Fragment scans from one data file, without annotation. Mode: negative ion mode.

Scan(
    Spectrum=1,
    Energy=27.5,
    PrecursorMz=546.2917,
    mz=[59.0138, 61.9883],
    intensity=[2, 100]
)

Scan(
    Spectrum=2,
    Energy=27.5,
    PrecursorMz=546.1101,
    mz=[61.9883],
    intensity=[100]
)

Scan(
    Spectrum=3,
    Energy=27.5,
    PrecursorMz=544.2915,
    mz=[61.9883],
    intensity=[100]
)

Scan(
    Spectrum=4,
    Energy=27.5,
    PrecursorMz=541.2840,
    mz=[59.0138, 120.9965, 541.2842],
    intensity=[2, 100, 14]
)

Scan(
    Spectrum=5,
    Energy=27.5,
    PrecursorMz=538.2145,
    mz=[59.0138, 61.9883, 71.0138, 85.0296, 89.0244, 101.0244, 113.0244, 353.1960, 371.2076, 413.2175],
    intensity=[35, 100, 5, 3, 2, 4, 2, 2, 7, 9]
)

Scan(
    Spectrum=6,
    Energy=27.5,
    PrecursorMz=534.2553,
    mz=[61.9883],
    intensity=[100]
)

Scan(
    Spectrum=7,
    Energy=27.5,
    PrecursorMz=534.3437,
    mz=[61.9883, 98.2017],
    intensity=[100, 2]
)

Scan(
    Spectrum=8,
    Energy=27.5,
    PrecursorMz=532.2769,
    mz=[59.0138, 61.9883],
    intensity=[7, 100]
)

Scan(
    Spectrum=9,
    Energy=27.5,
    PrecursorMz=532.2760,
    mz=[59.0138, 61.9883],
    intensity=[2, 100]
)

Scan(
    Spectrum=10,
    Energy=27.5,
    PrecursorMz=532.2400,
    mz=[61.9883],
    intensity=[100]
)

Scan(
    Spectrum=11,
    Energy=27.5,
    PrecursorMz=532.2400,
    mz=[61.9883],
    intensity=[100]
)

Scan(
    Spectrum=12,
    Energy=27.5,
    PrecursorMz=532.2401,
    mz=[61.9883],
    intensity=[100]
)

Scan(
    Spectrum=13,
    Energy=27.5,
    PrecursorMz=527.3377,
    mz=[59.0138],
    intensity=[100]
)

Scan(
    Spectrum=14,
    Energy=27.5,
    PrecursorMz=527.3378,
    mz=[59.0138],
    intensity=[100]
)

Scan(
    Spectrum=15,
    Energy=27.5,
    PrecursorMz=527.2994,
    mz=[54.8992, 59.0138, 61.9882, 82.0759, 176.8956, 221.8754, 305.2487, 319.2642, 327.9521],
    intensity=[2, 100, 7, 2, 2, 2, 7, 8, 2]
)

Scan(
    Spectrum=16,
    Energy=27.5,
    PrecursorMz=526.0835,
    mz=[61.9884, 151.0036, 178.9990, 243.0302, 255.0300, 271.0246, 300.0273, 301.0349, 463.0880, 464.0916],
    intensity=[8, 8, 5, 5, 16, 40, 75, 37, 100, 4]
)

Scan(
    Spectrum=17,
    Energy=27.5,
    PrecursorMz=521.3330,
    mz=[59.0138, 71.0138, 85.0295, 101.0244, 103.0401, 113.0244, 143.1078, 273.2071, 297.2068, 477.2703],
    intensity=[100, 21, 19, 15, 20, 8, 12, 28, 14, 21]
)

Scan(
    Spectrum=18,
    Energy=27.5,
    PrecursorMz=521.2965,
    mz=[57.0345, 59.0138, 71.0138, 85.0295, 103.0401, 143.1077, 265.0929, 273.2070, 297.2071, 521.2941],
    intensity=[3, 14, 7, 12, 23, 14, 6, 30, 19, 100]
)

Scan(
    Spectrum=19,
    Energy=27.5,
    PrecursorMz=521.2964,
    mz=[59.0138, 71.0138, 71.0502, 85.0295, 103.0401, 143.1078, 265.0926, 273.2070, 297.2070, 521.2946],
    intensity=[16, 8, 4, 14, 25, 16, 7, 32, 20, 100]
)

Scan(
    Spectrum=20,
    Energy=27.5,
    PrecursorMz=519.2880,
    mz=[59.0137, 61.9882, 128.9969, 431.3753, 519.2864],
    intensity=[50, 63, 15, 17, 100]
)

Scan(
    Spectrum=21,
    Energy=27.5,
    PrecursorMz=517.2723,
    mz=[59.0137, 59.0419, 61.9883, 80.9652, 121.0302, 135.0854, 216.0005, 371.9716, 454.2267, 517.2724],
    intensity=[23, 12, 26, 16, 12, 12, 12, 12, 17, 100]
)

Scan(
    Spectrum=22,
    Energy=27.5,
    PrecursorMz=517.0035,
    mz=[59.0138, 174.9924, 201.0254, 217.0028, 359.0144, 374.9918],
    intensity=[64, 28, 9, 100, 15, 65]
)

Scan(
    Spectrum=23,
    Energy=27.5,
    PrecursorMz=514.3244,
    mz=[61.9883],
    intensity=[100]
)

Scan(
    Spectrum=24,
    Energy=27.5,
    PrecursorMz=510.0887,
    mz=[59.0138, 61.9883, 71.0138, 227.0350, 255.0299, 256.0366, 284.0329, 285.0402, 447.0930, 448.0948],
    intensity=[10, 82, 5, 29, 42, 5, 52, 16, 100, 5]
)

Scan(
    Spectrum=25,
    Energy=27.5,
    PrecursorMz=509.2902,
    mz=[99.0452, 509.2906],
    intensity=[100, 3]
)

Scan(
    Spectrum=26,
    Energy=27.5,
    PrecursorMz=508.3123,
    mz=[61.9883],
    intensity=[100]
)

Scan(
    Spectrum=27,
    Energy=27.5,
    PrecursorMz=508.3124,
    mz=[61.9883, 255.2321, 423.2531],
    intensity=[100, 7, 3]
)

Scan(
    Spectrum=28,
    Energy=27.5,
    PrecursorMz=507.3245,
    mz=[61.9883, 88.9880, 89.0243, 100.9510, 110.9853, 151.8941, 156.9305, 185.0217, 254.2212],
    intensity=[100, 75, 28, 15, 22, 13, 12, 43, 17]
)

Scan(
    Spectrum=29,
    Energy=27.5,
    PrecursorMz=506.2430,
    mz=[61.9883, 195.9302, 330.7746, 496.9979],
    intensity=[100, 6, 5, 5]
)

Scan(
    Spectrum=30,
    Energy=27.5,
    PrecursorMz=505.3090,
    mz=[59.0138, 61.9884, 63.9924, 114.1054, 179.1483, 235.0538, 409.3947],
    intensity=[13, 100, 21, 11, 11, 12, 10]
)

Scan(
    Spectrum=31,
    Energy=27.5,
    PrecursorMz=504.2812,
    mz=[61.9883],
    intensity=[100]
)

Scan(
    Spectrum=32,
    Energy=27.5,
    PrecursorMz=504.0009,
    mz=[59.0138, 61.9883, 174.9924, 203.9997, 217.0029, 218.0064, 219.9775, 360.0169, 361.0137, 361.9872],
    intensity=[26, 100, 6, 8, 20, 7, 56, 9, 9, 29]
)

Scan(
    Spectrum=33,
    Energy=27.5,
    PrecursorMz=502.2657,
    mz=[61.9883],
    intensity=[100]
)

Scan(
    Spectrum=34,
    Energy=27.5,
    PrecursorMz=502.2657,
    mz=[61.9883],
    intensity=[100]
)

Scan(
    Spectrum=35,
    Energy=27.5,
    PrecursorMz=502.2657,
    mz=[61.9883, 69.3834],
    intensity=[100, 2]
)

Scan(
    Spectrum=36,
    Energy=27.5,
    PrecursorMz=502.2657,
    mz=[61.9883, 69.3296],
    intensity=[100, 3]
)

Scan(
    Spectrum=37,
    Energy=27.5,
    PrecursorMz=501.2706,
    mz=[59.0138, 71.0138, 85.0295, 96.9601, 101.0245],
    intensity=[100, 3, 3, 5, 2]
)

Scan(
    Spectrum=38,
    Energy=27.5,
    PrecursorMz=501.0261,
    mz=[59.0138, 157.0357, 174.9924, 201.0254, 217.0028, 343.0368, 359.0144, 360.0158],
    intensity=[77, 3, 22, 34, 100, 3, 72, 4]
)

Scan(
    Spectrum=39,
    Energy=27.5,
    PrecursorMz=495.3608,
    mz=[61.9882, 79.0359, 318.9482, 344.8315, 363.3363, 367.8434],
    intensity=[100, 61, 61, 57, 64, 64]
)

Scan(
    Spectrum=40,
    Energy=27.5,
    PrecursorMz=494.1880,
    mz=[59.0138, 61.9883, 85.0295, 103.0401, 183.1021, 265.0926, 431.1918, 432.1969],
    intensity=[3, 100, 4, 7, 3, 2, 40, 2]
)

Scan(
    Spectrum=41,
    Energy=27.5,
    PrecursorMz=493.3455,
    mz=[55.6565, 61.9882, 68.3507, 85.4400, 98.2067, 99.1579, 131.5789, 132.7534, 153.6697, 226.9808],
    intensity=[28, 100, 36, 27, 78, 29, 30, 33, 27, 32]
)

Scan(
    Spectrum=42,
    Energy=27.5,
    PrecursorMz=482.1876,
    mz=[61.9883],
    intensity=[100]
)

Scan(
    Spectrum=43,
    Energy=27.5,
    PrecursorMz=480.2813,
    mz=[61.9883],
    intensity=[100]
)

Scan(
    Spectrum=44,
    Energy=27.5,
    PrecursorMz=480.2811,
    mz=[61.9883],
    intensity=[100]
)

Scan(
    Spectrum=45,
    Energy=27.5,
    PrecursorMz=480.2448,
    mz=[59.0138, 61.9883],
    intensity=[5, 100]
)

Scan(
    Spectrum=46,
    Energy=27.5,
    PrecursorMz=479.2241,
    mz=[54.0681, 80.9187, 229.1086, 239.9969],
    intensity=[60, 59, 100, 65]
)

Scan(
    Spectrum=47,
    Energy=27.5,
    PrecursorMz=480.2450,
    mz=[59.0138, 61.9883],
    intensity=[2, 100]
)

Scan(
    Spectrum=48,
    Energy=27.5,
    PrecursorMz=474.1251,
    mz=[59.0138, 61.9883, 148.0530, 163.0764],
    intensity=[4, 100, 22, 32]
)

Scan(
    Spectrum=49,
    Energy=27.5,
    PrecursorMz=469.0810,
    mz=[61.9883, 79.9574, 96.9601, 134.0374, 137.0244, 149.0608, 178.0271, 193.0505, 275.0229, 469.0774],
    intensity=[13, 6, 81, 55, 10, 19, 40, 100, 5, 33]
)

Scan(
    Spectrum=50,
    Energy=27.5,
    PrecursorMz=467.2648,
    mz=[59.0138],
    intensity=[100]
)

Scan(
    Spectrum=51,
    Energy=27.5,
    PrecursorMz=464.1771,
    mz=[61.9883],
    intensity=[100]
)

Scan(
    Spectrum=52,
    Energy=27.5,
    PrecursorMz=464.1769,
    mz=[61.9883],
    intensity=[100]
)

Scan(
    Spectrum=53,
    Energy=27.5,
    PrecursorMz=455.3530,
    mz=[407.3323, 455.3527],
    intensity=[1, 100]
)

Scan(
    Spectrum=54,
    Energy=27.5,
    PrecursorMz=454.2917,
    mz=[61.9883],
    intensity=[100]
)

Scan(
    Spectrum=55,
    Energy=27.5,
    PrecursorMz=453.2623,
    mz=[61.9882, 83.0924, 98.0499, 140.8645, 269.2488, 308.8094, 453.2585],
    intensity=[58, 44, 48, 48, 73, 56, 100]
)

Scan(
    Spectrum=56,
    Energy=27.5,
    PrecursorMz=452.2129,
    mz=[59.0138, 61.9883],
    intensity=[3, 100]
)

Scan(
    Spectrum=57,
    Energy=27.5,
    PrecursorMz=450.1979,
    mz=[59.0138, 61.9883],
    intensity=[2, 100]
)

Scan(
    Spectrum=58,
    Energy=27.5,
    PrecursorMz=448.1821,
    mz=[59.0138, 61.9883],
    intensity=[7, 100]
)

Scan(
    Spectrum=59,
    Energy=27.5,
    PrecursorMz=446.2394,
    mz=[61.9883],
    intensity=[100]
)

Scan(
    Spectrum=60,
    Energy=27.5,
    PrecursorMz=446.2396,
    mz=[61.9883],
    intensity=[100]
)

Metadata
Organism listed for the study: Melia azedarach
MS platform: Q Exactive
Study: Reference metabolome of Melia azedarach, several tissues, redundant spectra removed
